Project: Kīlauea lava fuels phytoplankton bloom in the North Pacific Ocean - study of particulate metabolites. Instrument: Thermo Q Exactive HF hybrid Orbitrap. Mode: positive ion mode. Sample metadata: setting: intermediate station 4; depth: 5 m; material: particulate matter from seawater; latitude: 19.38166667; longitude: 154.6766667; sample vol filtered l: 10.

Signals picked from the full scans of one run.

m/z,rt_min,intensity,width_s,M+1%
197.0198,6.96,3.9e4,2,-
612.3073,6.96,3.8e4,2,-
227.1277,6.97,7.2e4,3,-
214.9860,6.98,4.4e4,13,-
156.9906,6.98,2.4e5,4,-
99.0141,6.98,4.9e4,6,-
236.0716,6.98,3.6e4,20,-
111.0205,6.99,5.6e5,2,-
188.5634,6.99,2.4e5,9,-
418.2800,6.99,1.5e5,7,24
117.0281,6.99,5.0e4,34,-
102.0917,6.99,8.0e4,9,-
138.1278,6.99,5.7e4,3,-
147.0078,6.99,3.9e4,47,-
373.1277,6.99,3.7e4,7,-
396.8016,7.00,7.5e4,3,44
111.5222,7.01,6.6e4,7,-
141.9835,7.01,6.6e4,12,-
222.6086,7.01,5.4e4,5,-
103.0344,7.01,4.7e4,26,-
118.1229,7.01,4.2e4,10,-
111.0205,7.02,5.6e5,2,-
156.9906,7.02,2.4e5,2,-
513.3247,7.02,2.0e5,2,-
514.3213,7.03,1.1e5,2,24
267.9175,7.03,3.5e4,42,-
192.1383,7.03,7.6e4,4,-
246.1700,7.03,6.6e4,3,-
502.3013,7.04,2.3e5,3,38
102.0424,7.04,5.3e4,8,-
338.0905,7.05,4.0e4,20,-
169.0458,7.05,4.0e4,55,-
141.9835,7.06,5.5e4,4,-
158.0029,7.06,5.8e5,3,-
156.9907,7.06,2.9e5,3,-
188.5634,7.06,2.2e5,2,-
102.0916,7.06,6.9e4,2,-
261.1098,7.07,1.2e5,3,-
239.1278,7.07,8.8e4,3,-
222.6066,7.07,6.1e4,15,-
198.0172,7.08,3.7e4,27,-
246.2428,7.09,1.0e5,6,-
219.1431,7.09,4.2e4,3,-
95.0443,7.10,2.8e5,44,-
156.9906,7.10,2.5e5,2,-
111.0206,7.11,5.9e5,5,-
95.0496,7.11,3.5e5,3,-
222.6082,7.11,5.0e4,3,-
99.0141,7.11,4.1e4,5,-
456.2746,7.11,7.9e5,3,27
149.0234,7.11,2.5e5,17,-
158.0029,7.13,5.7e5,4,-
156.9906,7.13,2.1e5,3,-
141.9831,7.13,4.2e4,3,-
151.0754,7.13,3.6e4,22,-
558.3488,7.13,1.2e5,2,28
111.5221,7.14,5.9e4,10,-
148.1058,7.15,9.7e4,3,-
229.1435,7.15,3.8e4,2,-
112.0375,7.15,3.6e4,61,-
158.0029,7.15,5.8e5,1,-
188.5634,7.15,2.2e5,7,-
99.0140,7.15,3.6e4,2,-
171.0345,7.16,5.7e5,354,-
223.1380,7.16,8.1e4,3,-
111.0205,7.16,5.5e5,7,-
141.9834,7.17,6.3e4,3,-
214.9861,7.17,4.8e4,17,-
158.0029,7.18,5.3e5,2,-
95.0496,7.18,3.4e5,8,-
94.5461,7.19,2.4e5,7,-
156.9906,7.19,2.3e5,3,-
102.0917,7.19,6.8e4,5,-
315.1580,7.19,5.3e4,3,-
102.3006,7.19,3.6e4,3,-
312.2169,7.20,1.3e5,3,15
637.3077,7.21,3.3e5,3,33
557.3510,7.21,1.2e5,2,37
173.9595,7.22,3.6e4,13,-
158.0029,7.22,5.4e5,6,-
156.9906,7.22,2.2e5,2,-
141.9834,7.22,5.7e4,4,-
510.2465,7.22,4.6e4,3,-
453.3437,7.23,4.5e4,2,-
253.1434,7.23,1.0e5,3,-
602.3750,7.23,9.9e4,2,26
275.2330,7.24,8.9e4,3,-
252.1570,7.24,7.8e4,2,-
212.1645,7.24,8.9e5,3,12
230.1751,7.24,6.2e5,3,12
184.1696,7.24,9.4e4,3,-
199.1329,7.24,8.0e4,3,-
181.1223,7.24,7.8e4,4,-
102.0917,7.24,6.9e4,4,-
135.1169,7.24,5.6e4,3,-
296.1170,7.24,3.9e4,3,-
167.1430,7.24,3.6e4,2,-
217.1435,7.25,1.7e5,3,-
158.1539,7.25,1.3e5,40,-
337.1434,7.25,1.1e5,2,22
189.5887,7.25,8.1e4,3,-
153.1274,7.25,6.8e4,4,-
166.1590,7.25,5.4e4,3,-
169.0754,7.25,6.9e4,3,-
111.5380,7.25,5.7e4,17,-
141.9835,7.25,5.1e4,1,-
209.0597,7.26,8.8e4,3,-
227.0703,7.26,3.6e4,2,-
408.1267,7.27,3.5e4,2,-
111.0206,7.27,6.2e5,2,-
156.9907,7.27,2.6e5,5,-
303.8838,7.27,7.8e4,2,-
188.5634,7.28,2.0e5,4,-
197.0201,7.28,5.1e4,11,-
111.5221,7.28,4.9e4,8,-
95.0496,7.28,2.9e5,2,-
287.1407,7.28,9.3e4,3,-
304.1673,7.29,4.5e4,3,-
141.9835,7.30,5.9e4,3,-
111.0206,7.30,6.1e5,5,-
192.0618,7.30,2.0e5,354,-
95.0443,7.31,3.2e5,59,-
102.0421,7.31,4.9e4,5,-
170.4693,7.31,3.6e4,6,-
102.0917,7.32,6.6e4,2,-
646.4013,7.32,6.3e4,2,-
468.2596,7.32,4.6e4,3,-
448.2908,7.33,4.3e4,2,-
156.9907,7.33,2.3e5,2,-
102.0917,7.34,6.9e4,3,-
111.0206,7.34,5.9e5,2,-
342.2640,7.35,1.5e5,3,25
197.0200,7.35,4.9e4,4,-
166.9908,7.36,6.7e4,298,-
95.0496,7.37,3.8e5,7,9
141.9834,7.37,5.3e4,4,-
223.0636,7.37,4.6e4,3,-
99.0141,7.37,4.6e4,14,-
209.0768,7.37,1.1e5,6,-
102.0425,7.37,5.4e4,5,-
188.5634,7.38,2.7e5,11,-
216.0961,7.38,8.9e4,8,-
163.1117,7.38,3.6e4,4,-
166.0645,7.39,1.9e5,101,-
148.1120,7.39,7.3e4,67,-
191.1067,7.39,6.3e4,3,-
200.9912,7.39,5.4e4,47,-
101.7687,7.39,3.6e4,9,-
552.2937,7.39,1.9e5,3,35
167.5484,7.39,9.6e4,30,-
102.0258,7.40,5.4e4,38,-
141.9833,7.40,4.6e4,3,-
216.1958,7.41,1.5e5,3,14
569.2546,7.41,4.7e4,2,-
228.2322,7.41,4.3e4,13,-
111.5222,7.41,5.5e4,5,-
95.0496,7.42,3.7e5,3,-
156.9906,7.42,2.3e5,3,-
111.0206,7.43,5.7e5,2,-
158.0029,7.44,5.8e5,22,-
185.1536,7.44,8.8e4,3,-
167.1430,7.44,8.5e4,3,-
300.1057,7.44,4.0e4,27,-
149.1325,7.45,6.0e4,3,-
215.0894,7.45,1.1e5,59,-
156.9906,7.46,2.3e5,5,-
207.1380,7.46,3.6e4,3,-
222.6069,7.46,6.7e4,25,-
111.5217,7.46,5.9e4,2,-
271.1540,7.46,4.9e4,2,-
141.9834,7.46,4.9e4,4,-
306.1733,7.46,4.1e4,3,-
304.6903,7.46,3.6e4,19,-
295.1504,7.47,8.3e4,26,-
102.0422,7.47,5.4e4,12,-
132.0353,7.48,6.3e4,6,-
111.0205,7.49,5.8e5,2,-
199.5656,7.49,7.8e4,12,-
199.9879,7.49,8.9e5,10,-
104.5324,7.50,6.4e4,15,-
126.5422,7.50,4.1e4,36,-
95.0496,7.51,3.3e5,3,-
220.0788,7.51,1.1e5,18,-
197.0201,7.51,5.3e4,10,-
102.0916,7.51,8.2e4,2,-
260.1133,7.52,1.4e5,34,-
141.9834,7.52,5.5e4,3,-
247.2461,7.53,3.7e5,20,-
188.5634,7.53,2.3e5,6,-
165.0677,7.53,1.6e5,356,-
169.0088,7.53,7.1e4,131,-
111.5221,7.53,4.7e4,5,-
156.9906,7.54,2.0e5,2,-
286.1567,7.54,7.4e4,3,-
141.9833,7.54,4.7e4,3,-
102.0916,7.55,6.9e4,3,-
111.5220,7.55,6.3e4,2,-
125.0454,7.55,3.8e4,73,-
176.5537,7.56,4.0e4,19,-
99.9878,7.57,3.5e4,116,-
111.0205,7.57,5.6e5,4,-
198.0172,7.57,3.6e4,11,-
199.9879,7.58,8.9e5,26,-
330.1798,7.58,3.9e4,4,-
95.0496,7.58,3.1e5,11,-
329.1735,7.59,4.1e4,3,-
141.9833,7.60,4.2e4,3,-
222.1487,7.60,4.0e4,3,-
484.2695,7.61,8.4e5,3,31
156.9906,7.61,2.3e5,3,-
102.0916,7.61,7.2e4,2,-
241.1798,7.61,4.3e4,6,-
222.6084,7.62,5.4e4,7,-
504.2805,7.62,3.6e4,2,-
102.0257,7.63,4.9e4,12,-
125.0380,7.63,2.1e5,132,-
156.9905,7.63,2.1e5,1,-
141.9833,7.63,4.4e4,2,-
101.7686,7.63,3.6e4,6,-
102.0917,7.64,7.3e4,8,-
295.1412,7.64,1.6e5,3,-
197.0196,7.65,4.4e4,2,-
141.9834,7.66,5.3e4,2,-
146.0386,7.66,1.2e5,420,-
202.2165,7.66,7.1e4,26,-
307.1515,7.66,7.0e4,2,-
221.1535,7.66,4.5e4,3,-
267.1591,7.67,4.6e5,3,17
249.1485,7.67,1.6e5,3,18
330.2275,7.67,8.9e4,3,-
285.1696,7.67,7.0e4,3,-
214.1801,7.67,6.3e4,7,-
198.1853,7.67,5.4e4,5,-
137.0597,7.68,4.5e4,5,-
222.6085,7.69,6.1e4,5,-
99.0141,7.69,4.0e4,6,-
205.1223,7.69,4.4e4,2,-
489.2422,7.70,4.5e4,2,-
197.1536,7.70,4.1e4,7,-
197.0198,7.71,5.8e4,4,-
311.1852,7.71,3.7e4,2,-
158.0029,7.72,4.9e5,8,-
111.0205,7.73,5.7e5,9,-
156.9906,7.73,2.2e5,2,-
165.0703,7.74,8.9e4,219,-
99.0139,7.74,4.0e4,2,-
95.0496,7.75,2.6e5,2,-
209.0767,7.75,9.1e4,15,-
302.2325,7.75,6.8e4,3,-
102.0262,7.75,6.0e4,5,-
190.0582,7.75,4.2e4,5,-
317.0910,7.75,3.7e4,5,-
274.0896,7.76,8.6e4,3,-
546.3273,7.76,3.7e4,2,-
208.5750,7.76,5.2e5,31,-
370.0664,7.76,1.2e5,11,-
198.0172,7.76,3.6e4,7,-
156.9906,7.77,2.1e5,3,-
319.0536,7.77,1.9e5,34,12
167.5484,7.77,1.3e5,5,-
196.5497,7.77,5.4e4,4,-
141.9834,7.77,4.7e4,4,-
262.0495,7.77,4.6e4,6,-
176.5537,7.77,4.1e4,8,-
181.0716,7.77,3.9e4,37,-
95.0496,7.77,2.8e5,10,-
109.5219,7.77,2.4e5,283,-
180.0729,7.77,2.0e5,13,-
181.0477,7.77,1.2e5,80,-
222.6071,7.77,6.0e4,9,-
102.0917,7.78,7.6e4,4,-
380.0951,7.78,6.5e4,6,-
189.0596,7.78,9.3e4,9,22
348.2744,7.78,5.4e4,4,-
295.2268,7.78,3.7e4,3,-
464.3220,7.79,3.7e4,3,-
111.0205,7.79,5.5e5,6,-
167.1430,7.80,3.7e4,5,-
102.0421,7.81,6.5e4,6,-
276.0148,7.82,4.9e4,10,-
197.0201,7.82,6.3e4,16,-
309.1308,7.83,1.4e5,3,18
304.1754,7.83,7.6e4,3,-
102.0917,7.83,7.3e4,4,-
99.0141,7.83,4.8e4,5,-
251.2005,7.83,4.7e4,5,-
199.0294,7.83,5.6e5,357,-
158.0029,7.83,4.9e5,42,-
113.0600,7.83,6.8e4,5,-
357.1685,7.83,6.1e4,3,-
141.9834,7.83,4.8e4,4,-
290.2689,7.83,4.5e4,12,-
120.0238,7.84,6.8e4,50,-
146.5186,7.84,3.7e4,4,-
171.0057,7.85,2.1e5,349,-
274.9931,7.85,7.3e4,336,-
102.0257,7.85,6.1e4,19,-
156.9906,7.85,2.2e5,5,-
141.9834,7.85,4.7e4,6,-
98.9951,7.86,1.0e5,394,-
156.9906,7.87,2.1e5,4,-
225.0546,7.88,5.9e4,3,-
111.5222,7.88,5.5e4,22,-
188.5634,7.89,1.9e5,2,-
102.0427,7.89,5.1e4,7,-
546.3276,7.90,2.1e5,3,32
262.2377,7.90,8.4e4,12,-
265.1039,7.90,3.4e5,3,12
349.2009,7.90,3.5e4,3,-
287.0858,7.91,6.1e4,3,-
125.0454,7.92,3.6e4,9,-
272.1856,7.93,6.2e5,3,14
300.2169,7.93,2.4e5,3,17
195.1380,7.93,1.5e5,3,18
277.1409,7.94,7.4e4,3,-
151.1481,7.94,5.0e4,3,-
102.5328,7.94,3.9e5,478,-
208.5965,7.94,9.0e4,3,-
348.2017,7.95,8.5e4,3,-
370.2589,7.95,7.3e4,4,-
314.2325,7.95,4.6e4,3,-
237.1485,7.95,3.7e4,3,-
353.1571,7.95,5.3e4,3,-
195.1016,7.95,4.9e4,18,-
181.1586,7.96,8.2e4,3,-
260.1219,7.96,5.6e4,3,-
203.1123,7.96,4.3e4,2,-
299.2005,7.96,3.8e4,4,-
266.1726,7.97,4.3e5,3,14
198.1852,7.97,3.8e5,3,13
289.2485,7.97,3.2e5,3,20
180.1746,7.97,2.2e5,3,-
245.1748,7.97,1.1e5,2,-
163.1481,7.97,8.4e4,3,-
182.5991,7.97,7.0e4,2,-
317.2112,7.97,6.9e4,4,-
208.1696,7.97,6.4e4,2,-
227.1641,7.97,5.5e4,3,-
152.1433,7.97,7.0e4,3,-
209.1536,7.97,5.1e4,4,-
563.2885,7.97,4.3e4,3,-
111.0205,7.98,5.2e5,3,-
138.9954,7.98,1.5e5,484,-
141.9834,7.98,4.6e4,5,-
358.1748,7.99,2.7e5,3,28
236.0855,7.99,1.4e5,3,25
179.0863,7.99,6.8e4,3,-
197.0201,7.99,6.1e4,7,-
312.1693,7.99,9.7e4,3,-
530.3327,7.99,5.6e4,3,-
375.2013,7.99,4.3e4,3,-
243.1591,7.99,4.2e4,2,-
102.0424,8.00,5.7e4,10,-
167.1430,8.00,5.3e4,4,-
111.5214,8.00,3.9e4,5,-
95.0496,8.00,2.6e5,8,-
231.1591,8.00,2.1e5,2,12
351.1591,8.00,1.1e5,3,24
176.0831,8.00,7.0e4,2,-
149.1325,8.00,4.2e4,3,-
196.5965,8.01,9.2e4,2,-
213.1486,8.01,4.7e4,3,-
188.5634,8.02,2.4e5,8,-
199.9879,8.02,8.5e5,39,-
149.0233,8.03,3.7e5,58,-
190.0498,8.03,5.2e4,6,-
111.0205,8.03,5.5e5,9,-
222.6072,8.03,6.2e4,11,-
267.9175,8.03,3.9e4,38,-
311.1361,8.04,1.7e5,3,-
194.0572,8.04,5.0e4,3,-
156.9906,8.04,2.1e5,5,-
566.2632,8.05,1.2e5,2,22
549.2366,8.05,7.5e4,2,32
261.1282,8.06,6.4e4,2,-
102.0917,8.06,7.3e4,7,-
141.9834,8.08,4.9e4,8,-
193.1020,8.08,3.8e4,4,-
193.0627,8.08,3.7e4,149,-
124.0427,8.08,1.4e5,2,-
94.5460,8.10,2.4e5,59,-
222.6073,8.10,5.8e4,1,-
183.9882,8.10,4.7e4,2,-
188.5634,8.11,2.0e5,2,-
430.2831,8.11,3.6e4,5,-
249.1849,8.12,8.9e4,3,-
200.9911,8.12,5.0e4,8,-
331.1903,8.12,4.8e4,3,-
197.0201,8.14,5.6e4,10,-
267.1955,8.14,1.6e5,4,20
102.0916,8.15,7.2e4,2,-
102.0258,8.15,4.9e4,7,-
181.0477,8.15,1.3e5,21,-
102.0422,8.15,5.8e4,13,-
530.3328,8.16,3.4e5,3,31
222.6068,8.16,6.1e4,7,-
188.5634,8.16,2.1e5,5,-
295.2268,8.16,4.2e4,5,-
141.9834,8.17,4.9e4,4,-
183.9885,8.19,5.4e4,5,-
